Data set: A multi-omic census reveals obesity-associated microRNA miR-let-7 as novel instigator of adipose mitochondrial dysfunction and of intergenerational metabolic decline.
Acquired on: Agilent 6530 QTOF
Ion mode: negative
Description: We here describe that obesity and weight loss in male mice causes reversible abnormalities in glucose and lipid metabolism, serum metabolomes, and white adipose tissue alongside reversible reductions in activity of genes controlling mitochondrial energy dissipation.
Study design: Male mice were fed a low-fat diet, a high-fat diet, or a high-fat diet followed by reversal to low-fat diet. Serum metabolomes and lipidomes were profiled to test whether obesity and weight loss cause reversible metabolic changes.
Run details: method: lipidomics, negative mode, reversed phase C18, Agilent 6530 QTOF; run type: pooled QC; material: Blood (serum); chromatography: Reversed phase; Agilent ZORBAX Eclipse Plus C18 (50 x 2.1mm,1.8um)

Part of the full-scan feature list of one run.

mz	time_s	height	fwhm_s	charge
713.435	181	1.3e3	5	1
403.120	181	1.3e3	7	-
1019.457	181	1.2e3	6	-
599.223	181	1.2e3	7	-
571.211	181	1.2e3	7	-
381.231	181	1.1e3	5	-
861.470	182	3.2e3	5	1
596.366	182	2.8e3	5	-
397.246	182	2.7e3	5	-
1051.669	182	2.6e3	4	1
454.120	182	2.3e3	6	-
405.224	182	2.3e3	7	1
937.455	182	2.2e3	5	1
449.249	182	2.1e3	5	-
969.668	182	2.0e3	4	1
555.213	182	1.7e3	6	-
375.182	182	1.6e3	9	-
1133.671	182	1.5e3	4	1
607.467	182	1.4e3	3	-
297.244	182	1.2e3	17	-
1139.684	182	1.1e3	4	-
171.137	182	1.1e3	8	-
455.110	182	1.1e3	7	-
323.221	182	2.9e3	6	1
116.973	182	2.8e3	66	-
1176.235	182	2.4e3	6	1
517.218	182	2.1e3	6	-
487.229	182	2.0e3	8	-
392.213	182	1.8e3	7	-
747.252	182	1.8e3	8	-
493.255	182	1.7e3	6	-
319.242	182	1.7e3	5	-
531.252	182	1.5e3	5	-
430.157	182	1.4e3	41	-
675.459	182	1.4e3	5	-
335.035	182	1.3e3	28	-
401.135	183	1.6e3	43	-
321.001	183	1.2e3	9	-
365.255	183	1.1e3	3	-
396.219	183	1.2e3	6	-
750.532	184	2.1e3	5	1
441.252	184	1.5e3	7	-
665.467	184	1.3e3	3	-
447.347	184	1.3e3	13	-
277.186	184	2.0e3	36	-
737.511	184	1.6e3	4	-
583.469	184	1.3e3	3	1
823.238	185	1.4e3	9	-
283.036	185	1.3e3	11	-
388.033	185	1.3e3	10	-
655.420	185	1.2e3	18	1
641.413	185	2.5e3	4	-
469.258	185	2.5e3	3	-
319.238	185	1.5e3	4	-
423.149	185	1.5e3	7	-
157.123	185	1.1e3	10	-
509.332	186	2.6e3	5	-
358.997	186	1.5e3	15	-
209.006	186	1.4e3	21	-
435.207	186	1.1e3	5	-
569.231	186	1.1e3	10	-
242.177	186	1.9e3	4	-
307.256	186	1.4e3	5	-
819.523	186	1.3e3	5	1
538.999	186	1.1e3	8	-
393.273	186	1.1e3	5	-
627.018	187	2.0e3	7	-
759.498	187	1.5e3	4	-
160.978	187	1.5e3	4	-
158.938	187	1.1e3	6	-
499.174	188	2.6e3	4	1
551.033	188	1.8e3	8	-
441.257	188	1.2e3	2	-
633.035	188	1.2e3	6	-
760.492	188	1.1e3	7	-
620.450	188	1.5e3	4	-
233.031	188	1.4e3	6	-
709.021	188	1.4e3	5	-
763.535	188	1.3e3	6	1
217.124	189	1.7e3	4	-
359.001	189	1.2e3	5	-
619.397	189	1.1e3	9	-
621.003	189	1.2e3	5	-
388.028	189	1.1e3	6	-
672.448	189	1.1e3	8	-
493.256	190	1.8e3	5	-
776.546	191	1.5e3	5	-
559.469	191	2.5e3	7	1
641.469	191	2.5e3	6	1
633.483	191	2.0e3	4	1
723.469	191	1.5e3	7	-
576.431	191	1.5e3	5	-
692.267	191	1.4e3	8	-
513.249	191	1.4e3	2	-
913.499	192	3.2e3	6	-
495.368	192	2.7e3	6	1
546.418	192	2.3e3	5	1
321.003	192	1.1e3	9	-
443.250	192	1.1e3	3	-
475.265	192	3.2e3	6	-
604.247	192	2.3e3	6	1
340.127	192	1.9e3	7	-
727.491	192	1.6e3	4	1
375.177	192	1.2e3	10	-
1217.736	192	1.2e3	4	1
901.474	192	1.2e3	3	-
381.171	192	1.1e3	3	-
585.222	192	1.1e3	3	-
965.708	193	3.0e3	4	1
1202.252	193	3.0e3	6	1
780.542	193	3.0e3	5	1
421.212	193	2.8e3	6	-
1129.714	193	2.7e3	4	1
143.026	193	2.7e3	4	-
543.231	193	2.7e3	4	-
623.379	193	2.5e3	6	1
683.463	193	2.5e3	5	1
1135.731	193	2.4e3	4	1
581.232	193	2.2e3	7	1
341.203	193	1.7e3	6	-
1211.717	193	1.5e3	5	1
670.486	193	1.5e3	3	-
455.109	193	1.2e3	8	-
803.465	193	1.2e3	5	1
1351.946	193	1.2e3	3	1
424.265	193	1.1e3	6	-
1047.712	193	3.2e3	3	1
505.269	193	2.2e3	6	-
989.485	193	2.0e3	6	1
765.469	193	1.8e3	4	1
503.214	193	1.8e3	5	-
557.269	193	1.7e3	7	1
225.004	193	1.6e3	4	-
422.136	193	1.5e3	10	-
775.497	193	1.4e3	7	-
1194.965	193	1.3e3	4	-
423.338	193	1.2e3	5	-
1275.962	193	1.1e3	3	1
377.091	193	1.1e3	7	-
119.126	194	3.1e3	2	-
448.234	194	2.1e3	7	-
908.483	194	2.0e3	5	-
914.501	194	1.8e3	6	1
609.477	194	1.7e3	5	1
601.459	194	1.6e3	4	-
721.461	194	1.5e3	7	-
625.236	194	1.2e3	4	-
663.231	194	1.1e3	6	-
419.248	194	2.5e3	4	-
767.249	194	2.1e3	9	-
513.242	194	1.9e3	4	-
500.227	194	1.6e3	5	-
461.356	194	1.5e3	4	-
441.248	194	1.5e3	5	-
686.251	194	1.4e3	8	-
345.262	194	1.4e3	3	-
773.265	195	1.6e3	9	1
647.418	195	2.0e3	9	1
849.252	195	1.5e3	10	-
995.502	195	1.4e3	6	-
597.385	196	1.8e3	6	1
319.232	196	1.5e3	17	-
449.362	196	1.3e3	5	-
791.490	196	1.2e3	8	-
715.472	196	1.5e3	6	-
171.100	196	1.4e3	34	-
397.227	197	1.6e3	55	-
335.035	198	1.3e3	17	-
358.997	198	1.6e3	10	-
422.146	198	1.4e3	7	-
634.471	199	2.0e3	9	-
437.269	199	1.6e3	4	-
373.015	199	1.5e3	7	-
283.035	199	1.3e3	4	-
976.508	199	1.2e3	7	-
475.207	199	1.1e3	4	-
849.534	199	1.1e3	3	-
536.384	199	1.1e3	6	-
217.121	199	1.6e3	5	-
419.238	200	2.2e3	5	-
544.385	200	2.0e3	5	1
340.125	200	1.1e3	12	-
101.003	201	2.5e3	37	-
607.424	201	2.3e3	4	-
441.254	201	1.2e3	12	-
239.094	201	2.2e3	14	-
373.013	201	1.6e3	10	-
731.472	201	1.4e3	6	1
790.563	201	1.4e3	6	-
417.320	201	1.3e3	22	-
351.252	202	2.9e3	4	-
98.941	202	1.1e3	7	-
495.270	202	1.8e3	5	-
642.439	202	1.8e3	6	-
423.151	202	1.4e3	11	-
747.470	202	1.3e3	11	-
233.029	203	1.8e3	24	-
433.253	203	1.2e3	6	-
101.934	203	1.7e3	79	-
983.011	203	1.1e3	18	-
671.449	204	2.1e3	6	1
121.032	204	1.9e3	31	-
672.453	204	1.5e3	9	-
614.443	205	1.2e3	11	1
225.006	205	1.8e3	8	-
146.971	205	1.1e3	15	-
592.437	206	1.8e3	3	-
340.122	206	1.2e3	5	-
686.464	207	2.4e3	7	-
638.440	207	2.4e3	7	1
471.274	207	1.5e3	5	1
253.033	207	1.4e3	8	-
1002.525	207	1.6e3	7	1
471.270	207	1.5e3	8	1
269.089	207	1.2e3	29	-
165.042	208	1.8e3	3	-
283.035	208	1.4e3	8	-
321.002	208	1.1e3	18	-
313.079	209	2.3e3	5	-
687.459	209	1.5e3	10	1
225.006	210	1.8e3	23	-
155.001	210	1.7e3	12	-
195.086	210	1.5e3	21	-
475.208	210	1.1e3	10	-
423.146	211	1.4e3	13	-
621.437	211	1.3e3	6	-
664.452	211	1.3e3	6	-
684.886	211	1.3e3	4	-
621.001	211	1.3e3	24	-
377.266	212	1.4e3	6	-
703.442	212	1.3e3	9	1
738.459	212	1.3e3	8	1
255.361	212	1.2e3	5	-
685.391	212	1.1e3	5	-
659.431	212	1.7e3	8	-
710.428	212	1.4e3	6	1
311.172	212	1.4e3	41	-
300.012	212	1.3e3	81	-
217.122	213	1.6e3	2	-
179.058	213	1.4e3	7	-
639.414	213	1.3e3	6	-
627.427	214	1.9e3	6	-
267.233	214	1.6e3	20	-
1647.987	214	1.3e3	51	-
401.139	214	1.2e3	13	-
158.938	215	1.5e3	11	-
978.523	215	1.2e3	8	1
113.072	216	2.9e3	7	-
155.007	216	1.5e3	7	-
628.454	216	1.3e3	7	1
374.994	217	1.6e3	33	-
283.032	217	1.3e3	3	-
700.479	217	3.1e3	7	1
423.148	217	1.3e3	2	-
209.002	217	1.2e3	4	-
630.475	218	2.8e3	5	1
423.311	219	1.8e3	6	-
456.996	219	1.2e3	61	-
317.285	220	1.2e3	4	-
403.120	220	1.2e3	3	-
101.005	221	1.8e3	3	-
219.006	221	1.2e3	29	-
305.221	222	2.2e3	16	-
792.544	222	1.3e3	4	1
335.035	222	1.2e3	22	-
523.257	222	3.2e3	5	1
687.262	222	2.4e3	6	1
669.456	222	1.4e3	5	-
383.316	222	1.2e3	14	-
602.461	222	1.1e3	9	-
368.244	223	2.9e3	5	-
351.251	223	2.5e3	5	-
753.522	223	2.5e3	4	-
693.280	223	2.3e3	5	1
277.183	223	2.0e3	5	-
465.308	223	1.9e3	44	-
677.433	223	1.9e3	7	-
769.264	223	1.6e3	6	1
341.218	223	1.4e3	3	-
835.529	223	1.3e3	5	1
775.283	223	1.2e3	6	1
463.244	223	1.2e3	4	-
507.292	223	1.2e3	3	-
253.034	223	1.1e3	6	-
605.260	223	2.8e3	5	1
395.279	223	1.6e3	5	-
171.099	223	1.4e3	10	-
311.170	223	1.1e3	27	-
321.001	223	1.1e3	12	-
433.256	223	1.1e3	4	-
381.241	224	2.3e3	5	-
501.242	224	2.3e3	6	-
533.308	224	1.7e3	5	1
113.073	224	2.7e3	2	-
831.506	224	1.2e3	16	-
101.002	225	2.6e3	6	-
615.310	225	1.2e3	3	-
612.466	225	2.3e3	8	1
452.306	225	1.7e3	4	-
283.035	225	1.6e3	4	-
195.086	225	1.3e3	11	-
403.004	225	1.1e3	42	-
333.280	226	2.7e3	8	1
155.003	226	1.6e3	7	-
583.400	226	1.5e3	4	1
340.127	226	1.2e3	8	-
855.503	226	1.9e3	11	-
254.221	226	1.2e3	64	-
203.029	227	1.1e3	9	-
645.508	227	2.6e3	5	1
227.131	227	1.4e3	4	-
277.186	227	1.3e3	2	-
727.512	227	1.1e3	5	-
1004.539	228	1.9e3	10	1
283.039	228	1.4e3	5	-
792.576	228	1.3e3	5	-
401.135	228	1.2e3	20	-
417.036	228	1.1e3	8	-
983.021	228	1.1e3	3	-
778.518	228	2.0e3	5	1
422.139	228	1.6e3	25	-
233.029	228	1.6e3	18	-
611.289	228	1.1e3	6	-
475.211	229	1.2e3	22	-
155.000	230	1.5e3	4	-
216.936	230	1.1e3	6	-
325.311	230	1.1e3	8	-
389.290	231	2.5e3	357	-
673.448	231	1.4e3	6	-
555.289	231	1.5e3	4	-
465.313	232	1.7e3	6	-
423.144	232	1.5e3	16	-
637.292	232	1.1e3	3	-
155.007	232	1.3e3	3	-
807.505	233	2.2e3	6	1
130.945	233	1.8e3	78	-
464.015	233	1.2e3	26	-
217.122	234	1.8e3	12	-
341.113	234	1.7e3	5	-
685.394	234	1.5e3	5	1
714.501	235	2.4e3	4	1
633.035	235	1.8e3	77	-
657.359	235	1.6e3	5	1
817.504	235	1.3e3	9	1
203.026	235	1.2e3	8	-
374.993	235	1.6e3	31	-
388.027	235	1.2e3	8	-
1428.821	235	1.1e3	5	-
738.508	236	2.3e3	10	1
762.508	236	1.8e3	7	-
359.295	237	2.0e3	5	-
739.506	237	1.3e3	9	1
423.150	237	1.3e3	4	-
447.269	237	1.2e3	15	-
703.003	237	1.1e3	57	-
223.140	237	1.6e3	18	-
283.035	237	1.5e3	8	-
874.589	238	2.7e3	5	1
358.997	238	1.6e3	68	-
983.010	238	1.1e3	37	-
209.005	238	1.5e3	51	-
159.079	238	1.2e3	5	-
441.262	238	1.1e3	6	-
313.078	239	1.4e3	4	-
715.037	239	1.2e3	24	-
551.032	240	2.6e3	52	-
197.051	240	1.9e3	58	-
901.543	240	1.6e3	8	1
221.007	240	1.2e3	5	-
815.553	240	1.1e3	6	1
627.018	241	2.7e3	79	1
340.123	241	1.4e3	6	-
101.005	241	1.8e3	3	-
253.032	241	1.2e3	8	-
655.424	242	1.8e3	5	1
761.557	242	1.7e3	5	-
335.039	242	1.2e3	7	-
763.556	243	1.8e3	4	-
983.010	243	1.2e3	50	-
146.972	243	1.1e3	9	-
300.014	243	1.1e3	7	-
666.471	243	2.8e3	6	1
740.522	243	2.5e3	8	-
422.139	243	1.9e3	15	-
219.006	243	1.1e3	18	-
626.479	244	1.8e3	5	1
158.938	244	1.7e3	15	-
195.086	244	1.4e3	9	-
1082.697	244	1.6e3	6	1
997.526	244	1.4e3	5	1
151.002	244	1.4e3	5	-
233.029	245	1.5e3	19	-
138.023	245	1.3e3	4	-
1079.528	245	1.3e3	4	1
741.526	245	1.1e3	7	-
1081.697	245	2.4e3	6	1
788.524	245	2.1e3	8	1
337.230	245	2.0e3	28	-
490.282	245	1.2e3	18	-
335.295	246	2.3e3	6	-
